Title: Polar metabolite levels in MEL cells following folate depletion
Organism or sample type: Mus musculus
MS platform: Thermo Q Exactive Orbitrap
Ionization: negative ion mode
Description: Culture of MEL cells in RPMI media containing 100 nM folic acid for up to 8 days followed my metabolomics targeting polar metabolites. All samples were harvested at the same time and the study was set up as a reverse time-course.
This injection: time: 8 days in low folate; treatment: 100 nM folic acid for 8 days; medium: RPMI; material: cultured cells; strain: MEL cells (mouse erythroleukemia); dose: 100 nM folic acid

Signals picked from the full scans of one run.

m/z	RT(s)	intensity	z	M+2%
172.958	14	1.2e6	-	-
232.925	14	7.0e5	-	-
116.929	33	5.7e5	-	-
94.981	48	8.7e6	-	-
172.958	54	1.1e6	-	-
232.925	54	6.0e5	-	-
166.055	60	9.2e5	-	-
94.981	75	9.2e6	-	-
166.055	75	8.8e5	-	-
116.929	75	5.4e5	-	-
94.981	88	8.6e6	-	-
94.981	95	9.2e6	-	-
865.511	95	2.9e6	1	-
819.525	95	1.3e6	1	-
885.557	97	3.2e6	1	30
883.542	97	2.4e6	1	-
747.523	97	1.7e6	1	22
808.520	97	1.0e6	1	-
462.258	97	8.1e5	2	-
810.537	97	7.8e5	1	-
782.505	97	7.7e5	1	-
834.534	97	7.7e5	1	-
909.557	97	6.1e5	1	-
832.520	97	6.0e5	1	-
945.363	97	5.7e5	1	17
857.527	97	5.5e5	1	-
461.251	97	5.5e5	2	-
365.344	98	1.0e6	1	-
764.532	100	1.6e6	1	52
738.515	100	9.7e5	1	23
762.515	100	6.1e5	1	-
820.577	101	2.8e6	1	14
792.547	101	2.0e6	1	24
818.562	101	1.4e6	1	-
846.595	101	1.1e6	1	20
844.579	101	6.2e5	1	-
868.578	101	5.6e5	1	-
283.265	102	9.0e6	1	2
311.170	102	2.5e6	1	5
281.249	104	2.2e6	1	5
265.149	104	1.8e6	1	5
297.154	104	9.9e5	1	6
298.944	105	2.0e7	1	4
255.234	105	1.6e7	1	1
374.246	105	8.8e6	1	3
315.292	105	8.3e5	1	-
94.981	107	9.0e6	-	-
205.160	107	1.9e6	1	-
227.202	107	1.3e6	1	-
241.218	107	9.4e5	-	-
239.060	108	1.7e6	-	-
299.260	108	7.0e5	1	-
293.177	110	4.1e6	1	1
277.145	110	6.7e5	1	-
582.344	111	7.9e5	1	-
199.171	111	7.1e5	1	-
584.360	111	5.9e5	1	8
185.155	115	1.2e6	1	-
94.981	117	9.8e6	-	-
157.124	117	8.4e6	1	-
556.329	117	1.5e6	1	6
498.291	117	7.2e5	1	-
165.041	118	8.3e6	1	7
166.041	118	8.9e5	-	-
270.118	118	5.9e5	1	-
171.140	120	2.4e7	1	-
228.198	120	5.6e5	-	-
143.108	122	6.7e6	1	-
448.309	124	8.6e5	1	-
242.177	125	3.1e6	1	-
94.981	127	1.1e7	-	-
129.092	128	5.5e6	1	-
187.008	131	1.5e6	1	-
254.698	131	1.4e6	3	-
231.124	131	1.2e6	-	-
241.085	131	7.3e5	-	-
157.087	131	6.2e5	-	-
115.077	133	6.4e6	1	-
132.057	133	5.5e6	-	-
145.052	133	3.1e6	-	-
106.041	133	3.1e6	-	-
171.068	133	3.1e6	-	-
148.052	133	2.3e6	-	-
121.052	133	2.3e6	-	-
163.063	133	2.1e6	-	-
131.037	133	2.1e6	-	-
159.068	133	2.0e6	-	-
166.055	133	1.9e6	1	-
237.125	133	1.7e6	1	-
157.052	133	1.7e6	-	-
185.028	133	1.6e6	1	-
173.084	133	1.2e6	-	-
147.068	133	1.0e6	-	-
201.079	133	9.0e5	-	-
187.063	133	9.0e5	-	-
109.041	133	8.9e5	-	-
120.057	133	8.4e5	-	-
185.083	133	7.5e5	-	-
161.047	133	7.1e5	-	-
135.971	133	6.5e5	-	-
